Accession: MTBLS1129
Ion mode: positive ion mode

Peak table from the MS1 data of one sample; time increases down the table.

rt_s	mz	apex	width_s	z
396	326.375	1.4e4	2	1
396	562.243	5.7e3	8	-
396	512.310	4.2e3	2	2
396	252.640	8.9e3	4	-
396	546.277	5.2e3	5	-
396	489.360	6.7e3	36	-
397	504.283	5.0e3	2	-
397	528.305	1.0e4	3	1
397	501.228	9.0e3	3	-
397	482.233	8.7e3	4	-
397	365.304	5.8e3	3	-
397	292.300	1.1e4	4	1
397	243.647	9.1e3	4	2
397	483.285	6.8e3	3	2
397	270.609	6.8e3	3	-
397	565.254	5.4e3	4	1
397	441.211	5.1e3	4	-
397	301.072	3.9e3	2	-
398	273.667	2.0e4	3	2
398	464.702	1.3e4	2	-
398	440.409	1.1e4	3	1
398	525.306	1.0e4	4	-
398	443.246	7.9e3	4	-
398	441.205	4.8e3	5	-
398	520.234	4.7e3	4	-
398	310.310	4.5e3	4	-
398	530.359	2.8e4	3	1
398	414.357	1.8e4	3	1
398	804.548	6.7e3	14	1
398	285.674	8.1e3	3	-
398	586.325	7.6e3	3	-
398	780.521	7.4e3	2	1
398	525.817	4.1e3	2	2
399	548.608	2.0e4	2	-
399	632.322	1.2e4	3	1
399	485.277	6.0e3	3	-
399	649.309	3.9e3	3	-
399	335.638	5.7e3	3	2
399	471.330	4.7e3	16	-
399	527.313	4.6e3	2	2
399	468.531	2.4e4	2	-
399	262.637	8.7e3	2	-
399	296.295	3.6e3	3	-
399	463.212	1.6e4	3	-
399	552.260	4.9e3	3	1
399	730.537	4.4e3	18	-
400	369.352	3.1e4	14	-
400	375.250	7.9e3	3	1
400	736.481	8.1e3	3	1
400	309.278	6.5e3	3	-
400	617.308	3.9e3	3	1
400	473.262	6.9e3	3	-
401	594.306	2.0e4	3	1
401	316.630	9.1e3	3	2
401	492.342	6.0e3	3	-
401	611.295	5.9e3	3	-
401	125.084	5.7e3	8	-
401	617.316	4.1e3	3	1
401	82.018	4.0e3	3	-
401	529.331	4.0e3	2	2
401	400.302	3.7e3	14	-
401	255.945	6.5e3	4	-
401	308.643	3.9e3	3	2
401	766.527	3.7e3	4	1
402	61.008	7.4e3	32	-
402	506.319	1.4e4	2	-
402	252.640	8.5e3	4	2
402	692.457	8.1e3	4	1
402	722.503	6.3e3	5	1
402	366.321	4.2e3	3	1
402	343.223	9.3e3	3	1
402	252.643	7.5e3	3	-
402	394.351	6.7e3	3	1
402	389.221	5.7e3	3	-
402	172.112	3.9e3	3	-
402	150.101	3.8e3	7	-
403	350.326	2.9e4	3	1
403	151.096	1.2e4	3	1
403	345.194	4.1e3	3	-
403	482.234	9.0e3	4	-
403	270.609	5.5e3	4	-
403	441.205	4.8e3	4	-
403	156.043	4.7e3	2	-
403	502.261	3.1e4	4	1
403	228.233	1.6e4	3	-
403	245.635	1.3e4	5	2
403	292.300	1.0e4	4	1
403	464.703	9.2e3	3	-
403	270.605	5.4e3	3	-
403	483.286	5.3e3	3	2
403	565.254	5.0e3	4	-
403	520.234	4.6e3	5	-
404	474.294	1.1e4	4	1
404	678.478	7.5e3	4	1
404	542.439	4.9e3	3	1
404	648.431	6.8e3	4	1
404	447.217	5.7e3	4	-
404	73.532	4.0e3	32	-
404	273.663	5.0e3	5	2
404	82.014	3.9e3	21	-
405	634.450	9.9e3	4	1
405	426.356	8.0e3	4	-
406	143.996	1.1e4	30	-
406	604.407	6.6e3	3	1
406	590.423	1.1e4	4	1
406	394.365	6.6e3	2	-
406	134.117	5.1e3	31	-
406	494.322	2.3e4	5	1
406	110.008	1.1e4	30	-
406	239.966	5.3e3	30	-
406	261.130	4.1e3	11	-
406	117.959	3.6e3	32	-
407	437.194	3.7e3	21	-
407	546.398	1.0e4	4	1
407	167.013	9.3e3	30	-
407	272.933	4.2e3	9	-
408	512.308	1.3e4	3	1
408	264.644	7.2e3	3	2
408	349.271	6.4e3	3	1
408	128.019	5.5e3	31	-
408	343.285	4.8e3	8	2
408	536.370	3.4e4	4	-
408	485.233	7.2e3	3	-
408	287.662	6.8e3	4	-
408	185.114	6.3e3	30	-
408	528.278	4.2e3	3	-
408	226.157	3.6e3	3	-
408	372.285	9.6e3	3	1
408	125.083	6.6e3	7	-
409	502.371	6.5e3	5	1
409	560.380	5.6e3	4	1
409	337.103	3.8e3	28	1
409	558.351	4.7e3	5	-
409	410.760	4.7e3	19	-
409	463.302	5.2e3	5	-
409	458.347	3.6e3	4	-
410	313.273	1.2e4	6	1
410	523.233	8.8e3	6	-
410	507.268	8.1e3	5	1
410	262.120	6.2e3	4	-
410	419.274	6.4e3	4	-
410	472.399	1.1e4	3	1
410	375.250	5.8e3	5	1
410	476.313	5.4e3	3	-
411	490.259	2.0e4	2	1
411	447.218	1.7e4	3	1
411	360.361	1.4e4	3	1
411	470.233	5.6e3	3	-
411	553.255	3.8e3	3	-
411	254.637	3.8e3	3	-
411	452.530	3.2e4	3	1
411	280.300	8.5e3	3	-
411	516.354	4.5e3	5	-
411	488.245	3.9e3	3	-
411	264.607	3.8e3	2	-
411	346.271	8.5e3	3	1
412	324.289	1.0e4	4	1
412	574.387	7.5e3	3	1
412	391.278	5.0e3	3	1
412	370.269	4.8e3	2	-
412	496.372	8.1e3	3	-
412	428.745	5.2e3	2	-
412	486.292	4.8e3	2	-
412	466.329	3.7e3	3	-
413	480.309	9.2e3	3	1
413	566.276	7.2e3	3	1
413	520.271	3.0e4	3	-
413	477.229	2.2e4	3	-
413	482.549	1.9e4	2	-
413	518.253	6.0e3	4	-
413	726.556	5.8e3	5	-
413	538.245	5.6e3	3	-
413	310.310	5.0e3	3	1
413	501.299	4.9e3	2	2
413	269.643	4.5e3	3	-
413	273.163	4.1e3	3	-
413	588.255	4.0e3	3	-
413	302.615	3.9e3	4	2
413	330.244	4.3e3	3	-
413	261.653	3.7e3	4	-
414	440.372	6.4e3	3	1
414	562.325	1.2e4	3	1
414	522.319	7.5e3	2	2
414	631.324	7.4e3	2	-
414	364.251	4.9e3	3	-
414	608.321	2.1e4	3	1
414	506.359	7.2e3	3	-
414	240.099	6.8e3	3	-
414	609.322	6.5e3	4	-
414	487.279	6.0e3	3	-
414	294.188	4.4e3	3	2
414	546.593	3.9e3	2	-
414	315.648	3.6e3	3	2
415	490.329	3.2e4	4	1
415	184.072	1.4e4	3	-
415	323.638	8.1e3	3	2
415	290.669	7.6e3	3	2
415	282.673	5.6e3	3	-
415	543.345	3.8e3	2	2
415	255.942	5.3e3	3	-
